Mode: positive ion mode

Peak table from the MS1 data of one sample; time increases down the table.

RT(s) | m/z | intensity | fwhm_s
152 | 314.344 | 4.7e3 | 2
152 | 541.205 | 4.7e3 | 2
152 | 437.753 | 3.7e4 | 2
152 | 594.805 | 3.5e4 | 2
152 | 456.727 | 2.0e4 | 2
152 | 438.251 | 1.6e4 | 3
152 | 874.496 | 1.3e4 | 2
152 | 409.857 | 1.2e4 | 2
152 | 400.132 | 1.1e4 | 2
152 | 521.267 | 1.0e4 | 2
152 | 448.743 | 1.0e4 | 2
152 | 613.779 | 8.8e3 | 2
152 | 896.477 | 5.2e3 | 2
153 | 304.821 | 1.7e4 | 2
153 | 360.191 | 1.4e4 | 2
153 | 263.138 | 1.3e4 | 2
153 | 130.158 | 9.4e3 | 3
153 | 551.279 | 7.1e3 | 2
153 | 460.925 | 6.5e3 | 2
153 | 307.644 | 5.8e3 | 2
153 | 831.890 | 4.8e3 | 2
153 | 560.255 | 1.5e4 | 2
153 | 820.901 | 1.2e4 | 2
153 | 471.222 | 1.0e4 | 3
153 | 239.966 | 6.9e3 | 3
153 | 507.279 | 6.1e3 | 2
153 | 839.874 | 5.8e3 | 2
153 | 290.940 | 5.7e3 | 6
153 | 470.013 | 5.4e3 | 2
153 | 455.752 | 5.1e3 | 1
154 | 327.200 | 3.4e4 | 2
154 | 481.221 | 2.9e4 | 2
154 | 344.227 | 2.1e4 | 2
154 | 257.975 | 5.9e3 | 4
154 | 365.155 | 5.6e3 | 2
154 | 333.798 | 5.3e3 | 2
154 | 603.315 | 5.1e3 | 1
154 | 500.192 | 4.8e3 | 2
154 | 469.761 | 4.7e3 | 1
154 | 519.249 | 2.2e4 | 2
154 | 424.903 | 8.6e3 | 2
154 | 381.672 | 5.9e3 | 2
154 | 465.240 | 5.5e3 | 5
154 | 463.910 | 2.3e4 | 2
154 | 378.158 | 1.9e4 | 2
154 | 566.731 | 8.0e3 | 2
154 | 372.220 | 6.2e3 | 4
154 | 528.777 | 4.9e3 | 3
154 | 570.258 | 4.8e3 | 2
154 | 415.559 | 4.6e3 | 1
155 | 491.752 | 2.6e4 | 2
155 | 403.198 | 9.1e3 | 2
155 | 340.818 | 6.2e3 | 2
155 | 381.227 | 5.3e3 | 2
155 | 559.357 | 4.7e3 | 2
155 | 386.730 | 6.8e3 | 2
155 | 402.507 | 5.7e3 | 2
156 | 246.170 | 3.4e4 | 3
156 | 401.837 | 2.3e4 | 2
156 | 602.250 | 9.3e3 | 2
156 | 459.989 | 6.7e3 | 2
156 | 460.241 | 5.7e3 | 2
156 | 414.485 | 5.0e3 | 2
156 | 554.290 | 4.5e3 | 3
156 | 456.233 | 3.6e4 | 2
156 | 461.269 | 2.4e4 | 2
156 | 394.853 | 1.4e4 | 2
156 | 993.907 | 1.3e4 | 3
156 | 471.601 | 1.0e4 | 2
156 | 382.828 | 4.9e3 | 1
156 | 621.446 | 3.4e4 | 2
156 | 709.648 | 3.1e4 | 2
156 | 827.757 | 2.5e4 | 2
156 | 993.308 | 1.8e4 | 2
156 | 660.634 | 1.5e4 | 2
156 | 554.765 | 1.4e4 | 2
156 | 834.747 | 1.3e4 | 2
156 | 660.780 | 1.3e4 | 2
156 | 660.918 | 1.3e4 | 2
156 | 715.361 | 1.2e4 | 3
156 | 770.735 | 1.2e4 | 2
156 | 621.068 | 1.0e4 | 2
156 | 679.357 | 1.0e4 | 2
156 | 770.566 | 9.8e3 | 2
156 | 661.062 | 9.6e3 | 3
156 | 715.644 | 9.3e3 | 2
156 | 792.416 | 7.5e3 | 2
156 | 791.910 | 7.1e3 | 2
156 | 715.789 | 7.0e3 | 2
156 | 671.067 | 6.3e3 | 2
156 | 993.112 | 6.0e3 | 3
156 | 679.499 | 5.8e3 | 2
156 | 523.314 | 5.3e3 | 2
156 | 831.758 | 5.1e3 | 2
156 | 695.079 | 5.0e3 | 2
156 | 621.323 | 3.6e4 | 2
156 | 710.508 | 3.0e4 | 2
156 | 621.200 | 2.6e4 | 2
156 | 993.507 | 2.3e4 | 2
156 | 993.701 | 2.1e4 | 2
